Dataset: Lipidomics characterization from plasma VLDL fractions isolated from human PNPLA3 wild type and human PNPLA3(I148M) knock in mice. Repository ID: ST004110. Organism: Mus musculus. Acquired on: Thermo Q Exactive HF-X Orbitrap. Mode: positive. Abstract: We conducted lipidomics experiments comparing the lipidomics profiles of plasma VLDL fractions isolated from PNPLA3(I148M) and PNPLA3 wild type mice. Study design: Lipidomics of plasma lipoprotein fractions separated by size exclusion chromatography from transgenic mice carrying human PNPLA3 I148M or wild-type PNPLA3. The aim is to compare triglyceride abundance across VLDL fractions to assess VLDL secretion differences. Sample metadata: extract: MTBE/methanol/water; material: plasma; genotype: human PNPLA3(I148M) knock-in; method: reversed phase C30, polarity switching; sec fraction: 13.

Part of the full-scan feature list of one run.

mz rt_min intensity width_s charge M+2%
230.1753 17.68 1.4e5 11 - -
716.5530 17.68 1.2e5 19 - -
283.0701 17.68 1.2e5 15 - -
315.1226 17.68 1.1e5 4 - -
429.3190 17.69 1.4e5 24 - -
210.0853 17.71 1.4e5 7 - -
251.2231 17.71 1.3e5 8 - -
761.6720 17.74 1.6e5 18 - -
340.3324 17.74 1.5e5 134 - -
266.1477 17.74 1.3e5 15 - -
212.1759 17.74 1.2e5 15 - -
311.1447 17.74 1.1e5 12 - -
235.1916 17.74 1.0e5 8 - -
263.2231 17.74 9.8e4 8 - -
353.1935 17.74 9.8e4 9 - -
676.6033 17.75 3.6e5 7 1 -
987.8465 17.75 1.7e5 6 - -
245.1723 17.75 1.3e5 8 - -
1071.9404 17.75 1.3e5 7 - -
337.1381 17.75 1.3e5 26 - -
360.3238 17.75 1.1e5 5 - -
263.1867 17.77 1.6e5 74 - -
297.1672 17.77 1.6e5 80 - -
432.2387 17.77 1.3e5 11 - -
405.1259 17.77 1.3e5 6 - -
211.1694 17.77 1.2e5 8 - -
339.2141 17.77 1.1e5 26 - -
341.2299 17.78 1.1e5 11 - -
217.1197 17.78 1.1e5 19 - -
307.1883 17.78 9.8e4 8 - -
240.1531 17.80 1.1e5 26 - -
562.5758 17.80 9.8e4 8 - -
277.0694 17.81 2.2e5 386 - -
723.5157 17.81 1.1e5 15 - -
248.1870 17.82 1.2e5 10 - -
759.6746 17.82 1.1e5 6 - -
414.2700 17.84 1.5e5 12 - -
592.5680 17.84 1.1e5 30 - -
453.3984 17.85 1.7e5 329 - -
295.2130 17.85 1.4e5 78 - -
670.6335 17.85 1.3e5 11 - -
420.3321 17.85 1.3e5 31 - -
261.1963 17.85 1.1e5 6 - -
365.1925 17.87 1.2e5 14 - -
294.2279 17.87 1.1e5 33 - -
321.2038 17.87 1.0e5 9 - -
218.1081 17.88 2.0e5 191 - -
279.1575 17.88 1.3e5 13 - -
309.1674 17.88 1.2e5 6 - -
272.1857 17.88 1.2e5 19 - -
207.1494 17.88 1.2e5 19 - -
494.4767 17.88 1.1e5 8 - -
221.1013 17.90 1.3e5 10 - -
286.2377 17.90 1.2e5 7 - -
665.5995 17.91 1.4e5 9 - -
1011.9175 17.91 1.2e5 5 - -
1026.9327 17.93 1.8e5 4 - -
228.1169 17.93 1.3e5 16 - -
1052.9482 17.93 1.2e5 4 - -
564.5364 17.94 2.0e5 122 - -
679.6356 17.94 1.5e5 5 - -
343.2458 17.94 1.4e5 40 - -
541.4517 17.94 1.1e5 7 - -
295.1516 17.94 1.1e5 13 - -
311.2559 17.96 1.9e5 192 - -
744.5939 17.96 1.6e5 4 - -
747.5238 17.96 1.4e5 50 - -
349.2346 17.96 1.2e5 7 - -
281.2337 17.96 1.2e5 15 - -
301.1264 17.96 1.0e5 12 - -
337.1606 17.96 9.7e4 5 - -
285.1671 17.97 2.7e5 368 - -
211.0928 17.97 1.8e5 32 - -
408.3326 17.97 1.6e5 33 - -
251.2231 17.97 1.3e5 10 - -
716.5529 17.99 1.5e5 14 - -
353.1936 17.99 1.2e5 6 - -
306.0315 17.99 1.1e5 10 - -
210.0986 18.02 1.3e5 7 - -
305.1576 18.02 1.1e5 9 - -
278.2689 18.02 1.0e5 7 - -
770.6911 18.03 1.5e5 37 - -
271.1766 18.03 1.3e5 25 - -
242.0349 18.03 1.2e5 4 - -
212.1396 18.03 1.1e5 4 - -
315.1225 18.05 1.4e5 28 - -
665.5991 18.05 1.4e5 8 - -
757.6941 18.05 1.3e5 8 - -
207.1494 18.05 1.2e5 14 - -
240.1531 18.05 1.2e5 13 - -
226.0121 18.05 1.1e5 11 - -
220.9347 18.06 1.4e5 29 - -
228.1457 18.06 1.4e5 26 - -
407.3354 18.06 1.1e5 9 - -
647.6274 18.06 1.0e5 8 - -
506.5131 18.07 1.1e5 14 - -
258.1562 18.09 1.5e5 72 - -
277.2021 18.09 1.4e5 63 - -
679.6358 18.09 1.4e5 11 - -
261.1962 18.09 1.3e5 13 - -
732.5479 18.09 1.2e5 10 - -
365.1925 18.09 1.2e5 7 - -
297.2035 18.10 1.8e5 349 - -
748.5222 18.10 1.7e5 62 - -
302.2338 18.10 1.2e5 25 - -
373.1833 18.10 1.2e5 18 - -
321.2038 18.10 1.2e5 6 - -
353.2299 18.10 1.1e5 26 - -
341.1572 18.10 1.1e5 34 - -
703.5402 18.10 1.1e5 17 - -
414.2700 18.12 1.5e5 21 - -
270.1560 18.12 1.4e5 26 - -
409.2550 18.12 1.4e5 25 - -
392.2882 18.12 1.4e5 10 - -
293.1970 18.12 1.3e5 10 - -
222.1714 18.12 1.2e5 12 - -
228.1170 18.12 1.2e5 11 - -
406.2929 18.12 1.1e5 8 - -
714.6887 18.13 3.3e5 5 - -
697.6600 18.13 1.6e5 6 - -
1083.3090 18.13 1.4e5 3 - -
740.5793 18.13 1.3e5 8 - -
476.3070 18.13 1.3e5 55 - -
274.2015 18.13 1.1e5 8 - -
266.1477 18.15 1.8e5 50 - -
254.1611 18.15 1.6e5 311 - -
339.2141 18.15 1.4e5 6 - -
751.6332 18.15 1.3e5 40 - -
212.1758 18.15 1.2e5 15 - -
339.2505 18.15 1.0e5 7 - -
211.1692 18.15 9.8e4 10 - -
323.2192 18.16 1.6e5 239 - -
293.2087 18.16 1.4e5 70 - -
275.1466 18.16 1.4e5 11 - -
241.0697 18.16 1.2e5 39 - -
242.0348 18.16 1.1e5 7 - -
337.1981 18.16 1.1e5 14 - -
311.1447 18.19 1.4e5 37 - -
661.6612 18.19 1.3e5 15 - -
365.1925 18.19 1.2e5 6 - -
289.1165 18.19 1.0e5 6 - -
204.1343 18.19 1.0e5 7 - -
378.3215 18.21 1.4e5 4 - -
366.1398 18.21 1.3e5 9 - -
259.1519 18.21 1.2e5 22 - -
240.1900 18.21 1.2e5 21 - -
309.1672 18.21 1.1e5 6 - -
295.2243 18.22 1.4e5 29 - -
283.0701 18.22 1.3e5 18 - -
328.2848 18.22 1.1e5 4 - -
230.1239 18.24 3.9e5 429 - -
409.1984 18.24 1.4e5 46 - -
263.1494 18.24 1.3e5 40 - -
201.1235 18.24 1.1e5 13 - -
353.1933 18.24 1.1e5 12 - -
251.1254 18.26 1.5e5 15 - -
244.1406 18.26 1.4e5 78 - -
801.4952 18.26 1.4e5 9 - -
740.5790 18.26 1.4e5 10 - -
335.2192 18.26 1.2e5 48 - -
204.1241 18.26 1.2e5 25 - -
360.3237 18.26 1.2e5 7 - -
228.1457 18.26 1.1e5 11 - -
706.5945 18.26 1.1e5 6 - -
267.1570 18.28 1.7e5 48 - -
531.5252 18.28 1.5e5 20 - -
413.3237 18.28 1.4e5 6 - -
281.1595 18.28 1.2e5 9 - -
267.1931 18.29 1.3e5 21 - -
341.2300 18.29 1.2e5 9 - -
282.1921 18.29 9.9e4 11 - -
689.6437 18.31 1.4e5 52 - -
761.6716 18.31 1.4e5 11 - -
409.3719 18.31 1.3e5 7 - -
278.1602 18.31 1.2e5 19 - -
732.5472 18.31 1.2e5 4 - -
723.5151 18.31 1.2e5 7 - -
266.2229 18.31 1.1e5 9 - -
557.4460 18.32 1.1e5 10 - -
216.1457 18.34 1.6e5 14 - -
378.3212 18.34 1.3e5 8 - -
293.1968 18.34 1.1e5 5 - -
766.7177 18.34 1.1e5 13 - -
353.2298 18.34 1.1e5 13 - -
235.1183 18.34 1.0e5 7 - -
268.1399 18.35 1.9e5 456 - -
390.2981 18.35 1.5e5 22 - -
541.4512 18.35 1.4e5 8 - -
407.3349 18.35 1.2e5 10 - -
267.1437 18.35 1.0e5 10 - -
392.2879 18.37 1.4e5 20 - -
240.1531 18.37 1.3e5 17 - -
240.1808 18.37 1.2e5 17 - -
517.5099 18.37 1.0e5 6 - -
283.1875 18.38 1.8e5 231 - -
245.1363 18.38 1.7e5 111 - -
209.1649 18.38 1.6e5 10 - -
337.1603 18.38 1.5e5 14 - -
245.1722 18.38 1.3e5 11 - -
365.1923 18.38 1.3e5 4 - -
483.2725 18.38 1.2e5 9 - -
261.1962 18.38 1.1e5 5 - -
235.1915 18.40 1.5e5 8 - -
354.2851 18.40 1.3e5 28 - -
270.1560 18.40 1.1e5 9 - -
279.1575 18.40 1.1e5 11 - -
262.0504 18.40 1.0e5 16 - -
263.1867 18.41 1.6e5 7 - -
606.6024 18.41 1.6e5 83 - -
278.2691 18.41 1.4e5 14 - -
216.1595 18.41 1.4e5 41 - -
617.6348 18.41 1.3e5 30 - -
667.6633 18.43 1.0e5 8 - -
246.1204 18.44 1.6e5 39 - -
343.1539 18.44 1.3e5 73 - -
265.1325 18.44 1.3e5 8 - -
1052.9485 18.46 3.2e5 5 - -
1011.9179 18.46 2.4e5 7 1 -
573.9008 18.46 1.7e5 8 - -
408.3325 18.46 1.6e5 26 - -
281.2337 18.46 1.5e5 13 - -
476.3070 18.46 1.4e5 11 - -
321.2643 18.46 1.3e5 27 - -
703.5406 18.46 1.3e5 17 - -
341.1119 18.46 1.3e5 4 - -
248.1869 18.46 1.2e5 24 - -
1026.9308 18.47 3.6e5 7 1 -
356.2854 18.47 1.9e5 274 - -
421.3521 18.47 1.7e5 246 - -
661.6616 18.47 1.6e5 30 - -
337.1380 18.47 1.4e5 14 - -
1025.9345 18.47 1.4e5 3 - -
748.5224 18.47 1.3e5 12 - -
228.1169 18.47 1.2e5 11 - -
497.4248 18.47 1.1e5 11 - -
605.6001 18.48 2.8e5 164 - -
226.0122 18.48 1.3e5 7 - -
305.1574 18.48 1.3e5 20 - -
264.1812 18.50 1.2e5 14 - -
201.1235 18.50 1.1e5 28 - -
210.0986 18.50 1.1e5 11 - -
305.0292 18.50 1.1e5 7 - -
372.2804 18.51 2.1e5 224 - -
272.1857 18.51 1.5e5 49 - -
256.0870 18.51 9.9e4 4 - -
665.6001 18.53 1.6e5 35 - -
293.1969 18.53 1.1e5 10 - -
713.6568 18.54 1.7e5 80 - -
297.1672 18.54 1.5e5 68 - -
251.2231 18.54 1.3e5 12 - -
414.2699 18.54 1.3e5 8 - -
413.3240 18.54 1.2e5 20 - -
309.1674 18.56 1.3e5 11 - -
263.1494 18.56 1.2e5 9 - -
229.1915 18.56 1.1e5 6 - -
496.3851 18.57 1.7e5 7 - -
409.1985 18.57 1.4e5 6 - -
302.2338 18.57 1.3e5 18 - -
211.0927 18.57 1.3e5 11 - -
240.1080 18.57 1.2e5 10 - -
378.3212 18.59 1.3e5 17 - -
725.6882 18.59 1.1e5 6 - -
373.1834 18.59 1.1e5 10 - -
522.5085 18.59 1.1e5 11 - -
251.1255 18.59 1.1e5 7 - -
210.0852 18.60 1.4e5 10 - -
466.3756 18.60 1.3e5 12 - -
407.3353 18.60 1.2e5 5 - -
791.6907 18.60 1.2e5 7 - -
340.3324 18.60 1.2e5 7 - -
220.9348 18.60 1.1e5 15 - -
210.1701 18.60 1.0e5 9 - -
281.1723 18.62 1.5e5 70 - -
335.2190 18.62 1.5e5 4 - -
364.3056 18.62 1.3e5 6 - -
360.3239 18.62 1.1e5 9 - -
550.5395 18.62 1.0e5 4 - -
209.1649 18.63 1.3e5 35 - -
740.5786 18.63 1.2e5 11 - -
564.5357 18.63 1.0e5 7 - -
214.1802 18.65 1.7e5 95 - -
278.1601 18.65 1.3e5 12 - -
1017.8962 18.66 1.7e5 5 - -
222.1349 18.66 1.6e5 46 - -
224.9455 18.66 1.3e5 42 - -
286.2378 18.66 1.1e5 17 - -
204.1240 18.69 1.3e5 11 - -
429.3190 18.70 1.7e5 39 - -
254.1611 18.70 1.6e5 64 - -
271.1765 18.70 1.4e5 32 - -
267.1933 18.70 1.1e5 11 - -
243.0195 18.72 1.7e5 161 - -
212.1759 18.72 1.5e5 30 - -
281.1600 18.72 1.3e5 23 - -
265.1775 18.72 1.1e5 17 - -
241.1547 18.72 1.0e5 6 - -
338.1081 18.73 1.6e5 8 - -
740.7007 18.73 1.6e5 5 - -
337.1607 18.73 1.3e5 18 - -
257.1143 18.75 1.4e5 6 - -
240.1532 18.75 1.3e5 25 - -
340.3324 18.75 1.2e5 23 - -
293.1970 18.75 1.1e5 7 - -
311.1447 18.76 1.4e5 5 - -
240.1809 18.76 1.3e5 40 - -
364.3056 18.78 1.3e5 41 - -
244.1406 18.78 1.3e5 21 - -
327.2020 18.78 1.2e5 7 - -
228.1457 18.78 1.1e5 16 - -
307.2492 18.79 1.8e5 187 - -
642.6033 18.79 1.7e5 4 - -
647.5598 18.79 1.6e5 7 - -
339.2141 18.79 1.5e5 47 - -
329.1572 18.79 1.2e5 16 - -
301.1263 18.79 1.1e5 18 - -
557.4462 18.79 1.1e5 8 - -
354.2852 18.81 1.4e5 7 - -
321.2643 18.81 1.3e5 7 - -
320.2560 18.81 1.2e5 9 - -
251.1254 18.81 1.1e5 8 - -
349.2347 18.82 1.3e5 7 - -
315.1226 18.82 1.3e5 19 - -
291.2539 18.84 1.8e5 87 - -
289.1166 18.84 9.8e4 9 - -
295.2244 18.85 1.4e5 22 - -
343.2458 18.85 1.4e5 17 - -
210.0986 18.85 1.4e5 5 - -
240.1901 18.85 1.3e5 13 - -
341.1117 18.85 1.0e5 10 - -
230.1752 18.87 1.5e5 47 - -
230.2480 18.87 1.3e5 30 - -
360.3239 18.87 1.2e5 14 - -
323.2190 18.88 1.5e5 54 - -
407.3352 18.88 1.5e5 20 - -
255.1451 18.88 1.4e5 47 - -
534.5447 18.88 1.2e5 6 - -
240.1080 18.88 1.2e5 12 - -
264.1812 18.89 1.3e5 47 - -
273.1312 18.89 1.2e5 13 - -
393.2976 18.89 1.0e5 10 - -
210.1796 18.91 2.1e5 441 - -
483.2724 18.91 1.1e5 13 - -
732.5480 18.91 9.9e4 11 - -
296.2076 18.92 1.3e5 4 - -
267.1932 18.92 1.1e5 11 - -
210.0852 18.95 1.5e5 33 - -
1055.9458 18.95 1.5e5 7 - -
274.2016 18.95 1.1e5 11 - -
761.8673 18.95 1.1e5 4 - -
414.2699 18.97 1.9e5 97 - -
335.9783 18.97 1.5e5 7 - -
335.2192 18.97 1.3e5 26 - -
311.1448 18.97 1.2e5 10 - -
351.2143 18.97 1.1e5 11 - -
606.6027 18.98 1.7e5 4 - -
766.7175 18.98 1.5e5 49 - -
281.2336 18.98 1.3e5 27 - -
513.4198 18.98 1.3e5 4 - -
692.6158 18.98 1.2e5 11 - -
419.3153 18.98 1.2e5 12 - -
381.3405 18.98 1.1e5 7 - -
791.6905 18.98 1.0e5 6 - -
365.1925 19.00 1.6e5 63 - -
476.3070 19.00 1.2e5 8 - -
321.2644 19.00 1.1e5 7 - -
329.1571 19.00 1.0e5 8 - -
228.1457 19.01 1.3e5 31 - -
251.1255 19.01 1.1e5 9 - -
265.1325 19.03 1.6e5 20 - -
392.2881 19.03 1.5e5 56 - -
333.2398 19.03 1.2e5 14 - -
211.1442 19.06 9.8e4 6 - -
241.0697 19.07 1.6e5 66 - -
309.1675 19.08 1.3e5 9 - -
210.0986 19.10 1.6e5 8 - -
320.2560 19.10 1.5e5 18 - -
216.1457 19.10 1.0e5 5 - -
226.9516 19.11 3.2e5 354 - -
240.1081 19.11 1.4e5 17 - -
801.4954 19.11 1.3e5 12 - -
430.3643 19.11 1.1e5 5 - -
325.2601 19.13 1.2e5 6 - -
216.1595 19.14 1.3e5 11 - -
483.2723 19.14 1.2e5 11 - -
214.1803 19.16 1.6e5 68 - -
577.5682 19.16 1.2e5 7 - -
337.1606 19.16 1.2e5 4 - -
228.1169 19.16 1.2e5 12 - -
1017.8948 19.17 3.8e5 5 1 -
995.9126 19.17 2.4e5 5 1 62
373.1833 19.17 1.6e5 29 - -
341.1571 19.17 1.6e5 54 - -
432.2385 19.17 1.5e5 60 - -
229.1049 19.17 1.4e5 6 - -
207.1493 19.17 1.3e5 30 - -
212.1395 19.17 1.2e5 5 - -
201.1235 19.17 1.1e5 11 - -
458.3394 19.17 1.0e5 7 - -
592.5675 19.19 1.9e5 97 - -
384.3475 19.19 1.6e5 448 - -
